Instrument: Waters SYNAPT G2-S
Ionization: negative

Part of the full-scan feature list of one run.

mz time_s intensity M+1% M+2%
235.0996 315 1.6e6 - -
237.0880 315 1.4e6 - -
249.0072 315 1.2e6 - -
293.1033 315 1.1e6 - -
364.0139 315 1.1e6 - -
288.0171 315 1.0e6 - -
242.9956 315 8.5e5 - -
303.0009 315 7.5e5 - -
273.0897 317 2.5e6 - -
174.0220 317 1.2e6 - -
291.0894 319 3.5e6 14 -
501.1043 319 2.6e6 - -
333.1006 319 1.4e6 - -
365.0169 319 7.0e5 - -
255.0873 321 3.7e6 15 -
269.1019 321 1.2e6 - -
423.0731 323 4.4e6 20 -
172.0969 323 2.9e6 - -
236.0584 323 2.3e6 - -
321.1525 323 1.2e6 - -
425.0862 323 1.1e6 23 -
307.0838 323 9.2e5 34 -
130.0863 323 6.3e5 - -
321.0934 323 6.3e5 - -
335.1177 325 3.6e6 - -
349.0923 325 2.8e6 - -
336.1169 325 9.7e5 - -
608.1652 325 7.4e5 - -
257.0467 325 6.5e5 - -
423.1395 327 2.1e6 - -
420.0909 327 1.6e6 - -
240.1221 327 1.0e6 - -
455.0924 327 9.9e5 - -
170.0813 327 8.9e5 - -
294.1008 327 7.5e5 - -
301.1388 330 1.4e7 15 3
535.1782 330 3.3e6 - -
425.1522 330 2.3e6 - -
685.2640 330 2.1e6 - -
517.1291 330 1.1e6 - -
